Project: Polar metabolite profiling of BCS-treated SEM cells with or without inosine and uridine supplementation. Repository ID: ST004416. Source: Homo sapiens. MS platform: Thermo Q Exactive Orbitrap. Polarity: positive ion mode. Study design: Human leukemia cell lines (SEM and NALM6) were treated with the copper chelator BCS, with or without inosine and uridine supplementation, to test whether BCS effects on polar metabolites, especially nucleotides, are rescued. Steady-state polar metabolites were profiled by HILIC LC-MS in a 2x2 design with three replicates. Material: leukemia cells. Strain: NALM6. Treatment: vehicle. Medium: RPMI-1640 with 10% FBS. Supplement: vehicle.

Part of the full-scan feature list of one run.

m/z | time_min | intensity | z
344.227 | 13.04 | 1.1e5 | -
322.230 | 13.04 | 7.0e4 | -
382.014 | 13.06 | 9.5e4 | -
274.274 | 13.06 | 4.7e4 | -
366.040 | 13.08 | 5.1e5 | 1
687.109 | 13.08 | 2.0e5 | -
419.081 | 13.08 | 1.3e5 | -
712.077 | 13.08 | 1.0e5 | -
299.087 | 13.08 | 5.5e4 | -
469.129 | 13.08 | 5.3e4 | -
232.093 | 13.08 | 4.9e4 | -
286.055 | 13.10 | 8.1e5 | 1
194.045 | 13.10 | 5.6e5 | 1
555.146 | 13.10 | 5.2e5 | 1
367.134 | 13.10 | 4.8e5 | 1
258.060 | 13.10 | 4.8e5 | 1
212.055 | 13.10 | 4.6e5 | 1
621.442 | 13.10 | 4.0e5 | -
73.902 | 13.10 | 3.7e5 | -
618.198 | 13.10 | 1.5e5 | -
385.072 | 13.10 | 1.4e5 | -
779.608 | 13.10 | 1.3e5 | -
152.034 | 13.10 | 1.3e5 | -
353.119 | 13.10 | 1.2e5 | -
129.018 | 13.10 | 1.1e5 | -
339.103 | 13.10 | 1.1e5 | -
779.518 | 13.10 | 1.0e5 | -
73.901 | 13.10 | 9.8e4 | -
347.072 | 13.10 | 8.9e4 | -
222.039 | 13.10 | 8.9e4 | -
74.014 | 13.10 | 8.4e4 | -
988.524 | 13.10 | 8.0e4 | -
383.129 | 13.10 | 7.7e4 | -
268.045 | 13.10 | 6.8e4 | -
87.008 | 13.10 | 6.7e4 | -
180.102 | 13.10 | 4.5e4 | -
80.518 | 13.10 | 4.5e4 | -
234.077 | 13.12 | 3.4e5 | -
425.140 | 13.12 | 2.9e5 | 1
681.100 | 13.12 | 2.1e5 | 1
240.050 | 13.12 | 1.7e5 | -
660.172 | 13.12 | 1.6e5 | -
492.182 | 13.12 | 1.3e5 | -
176.034 | 13.12 | 1.0e5 | -
166.050 | 13.12 | 7.6e4 | -
111.007 | 13.12 | 7.5e4 | -
400.053 | 13.12 | 7.2e4 | -
85.028 | 13.12 | 6.3e4 | -
934.167 | 13.12 | 5.0e4 | -
106.086 | 13.12 | 4.9e4 | -
220.133 | 13.12 | 4.6e4 | -
322.096 | 13.14 | 1.9e5 | -
344.080 | 13.14 | 1.5e5 | -
441.134 | 13.14 | 1.4e5 | -
388.022 | 13.14 | 1.3e5 | -
993.906 | 13.14 | 1.2e5 | -
322.092 | 13.14 | 1.2e5 | -
621.818 | 13.14 | 1.2e5 | -
785.076 | 13.14 | 1.1e5 | -
344.076 | 13.14 | 9.5e4 | -
422.035 | 13.14 | 8.7e4 | -
779.882 | 13.14 | 7.4e4 | -
407.054 | 13.14 | 6.9e4 | -
344.030 | 13.14 | 6.4e4 | -
710.792 | 13.14 | 6.2e4 | -
752.513 | 13.14 | 6.1e4 | -
426.050 | 13.14 | 5.8e4 | -
432.280 | 13.14 | 5.0e4 | -
464.007 | 13.16 | 2.4e5 | -
714.892 | 13.16 | 1.5e5 | -
247.184 | 13.16 | 1.3e5 | -
779.700 | 13.16 | 1.1e5 | -
138.019 | 13.16 | 7.4e4 | -
322.295 | 13.16 | 5.7e4 | -
348.072 | 13.16 | 5.5e4 | -
214.099 | 13.16 | 5.2e4 | -
857.669 | 13.16 | 5.1e4 | -
714.642 | 13.18 | 1.9e5 | -
715.143 | 13.18 | 7.8e4 | -
714.725 | 13.20 | 2.7e5 | -
659.900 | 13.20 | 8.8e4 | -
250.051 | 13.20 | 7.6e4 | -
779.790 | 13.20 | 7.4e4 | -
715.058 | 13.20 | 5.8e4 | -
104.107 | 13.20 | 4.5e4 | -
714.558 | 13.22 | 1.4e5 | -
714.391 | 13.22 | 6.9e4 | -
294.115 | 13.22 | 4.9e4 | -
476.196 | 13.26 | 5.5e4 | -
365.105 | 13.26 | 4.9e4 | -
429.289 | 13.30 | 5.8e4 | -
714.475 | 13.32 | 1.0e5 | 2
659.670 | 13.34 | 9.5e4 | -
164.091 | 13.34 | 7.7e4 | -
148.116 | 13.34 | 5.3e4 | -
230.027 | 13.34 | 4.6e4 | -
174.113 | 13.34 | 4.5e4 | -
779.426 | 13.36 | 1.1e5 | -
154.130 | 13.36 | 6.7e4 | -
709.647 | 13.38 | 1.8e5 | -
988.706 | 13.38 | 8.3e4 | -
659.978 | 13.38 | 8.2e4 | -
214.032 | 13.38 | 6.3e4 | -
147.113 | 13.40 | 6.9e5 | -
118.079 | 13.40 | 4.7e5 | -
90.095 | 13.40 | 1.4e5 | -
459.074 | 13.40 | 5.2e4 | -
130.086 | 13.42 | 7.1e5 | 1
177.109 | 13.42 | 1.2e5 | -
154.124 | 13.44 | 2.7e5 | -
84.081 | 13.44 | 5.4e4 | -
994.107 | 13.44 | 5.0e4 | -
136.100 | 13.46 | 1.3e5 | -
110.071 | 13.48 | 1.8e5 | -
659.747 | 13.48 | 7.2e4 | -
621.944 | 13.48 | 5.5e4 | -
714.809 | 13.50 | 2.0e5 | -
199.091 | 13.50 | 8.2e4 | -
705.936 | 13.50 | 5.3e4 | -
164.085 | 13.52 | 1.9e5 | -
711.934 | 13.52 | 6.7e4 | -
712.076 | 13.56 | 6.2e4 | -
89.107 | 13.56 | 5.2e4 | -
396.077 | 13.68 | 4.9e4 | -
367.070 | 13.70 | 7.1e4 | -
371.021 | 13.72 | 2.7e5 | 1
349.040 | 13.72 | 1.6e5 | -
659.824 | 13.74 | 9.4e4 | -
118.090 | 13.74 | 8.3e4 | -
386.995 | 13.74 | 6.0e4 | -
366.066 | 13.76 | 5.6e5 | -
130.123 | 13.76 | 4.8e4 | -
250.178 | 13.76 | 4.6e4 | -
70.065 | 13.78 | 1.9e5 | -
393.003 | 13.78 | 8.2e4 | -
714.893 | 13.80 | 8.7e4 | -
401.032 | 13.80 | 6.1e4 | -
174.998 | 13.80 | 4.5e4 | -
175.179 | 13.82 | 8.4e4 | -
175.109 | 13.84 | 3.4e5 | -
185.118 | 13.84 | 1.3e5 | -
828.923 | 13.84 | 5.7e4 | -
712.077 | 13.84 | 5.2e4 | -
70.065 | 13.86 | 2.9e5 | -
281.029 | 13.86 | 7.5e4 | -
428.036 | 13.86 | 6.5e4 | -
560.109 | 13.86 | 6.3e4 | -
706.224 | 13.86 | 5.3e4 | -
752.513 | 13.86 | 4.5e4 | -
254.108 | 13.86 | 4.5e4 | -
270.148 | 13.88 | 2.0e5 | -
714.474 | 13.88 | 8.5e4 | -
175.180 | 13.90 | 2.4e5 | -
175.055 | 13.90 | 1.8e5 | -
119.085 | 13.90 | 1.7e5 | -
175.134 | 13.90 | 8.6e4 | -
185.193 | 13.90 | 8.0e4 | -
317.049 | 13.90 | 5.8e4 | -
175.113 | 13.92 | 4.5e5 | -
155.082 | 13.92 | 5.2e4 | -
993.505 | 13.94 | 1.2e5 | -
157.170 | 13.94 | 1.0e5 | -
994.106 | 13.94 | 6.3e4 | -
172.097 | 13.94 | 4.7e4 | -
274.274 | 13.94 | 4.5e4 | -
158.092 | 13.96 | 6.7e5 | -
167.104 | 13.96 | 1.7e5 | -
185.134 | 13.96 | 1.5e5 | -
185.060 | 13.96 | 1.1e5 | -
74.023 | 13.96 | 7.1e4 | -
186.134 | 13.96 | 7.1e4 | -
238.115 | 13.96 | 5.8e4 | -
181.122 | 13.96 | 4.5e4 | -
184.130 | 13.98 | 4.0e5 | -
119.085 | 13.98 | 1.8e5 | -
219.083 | 13.98 | 1.6e5 | -
714.976 | 13.98 | 1.6e5 | -
157.108 | 13.98 | 1.1e5 | -
828.756 | 13.98 | 6.7e4 | -
179.090 | 13.98 | 5.1e4 | -
87.079 | 13.98 | 4.6e4 | -
234.185 | 13.98 | 4.6e4 | -
197.101 | 14.00 | 4.1e5 | -
187.131 | 14.00 | 1.3e5 | -
828.923 | 14.00 | 4.8e4 | -
219.109 | 14.00 | 4.5e4 | -
175.127 | 14.02 | 5.2e5 | -
355.154 | 14.02 | 2.1e5 | -
712.006 | 14.02 | 5.9e4 | -
73.063 | 14.02 | 5.8e4 | -
386.206 | 14.02 | 5.3e4 | -
263.104 | 14.02 | 4.8e4 | -
711.076 | 14.02 | 4.5e4 | -
130.097 | 14.04 | 4.8e5 | -
138.105 | 14.04 | 1.9e5 | -
75.075 | 14.04 | 1.3e5 | -
618.323 | 14.04 | 8.3e4 | -
175.104 | 14.04 | 6.5e4 | -
161.107 | 14.04 | 4.7e4 | -
253.096 | 14.06 | 1.0e5 | -
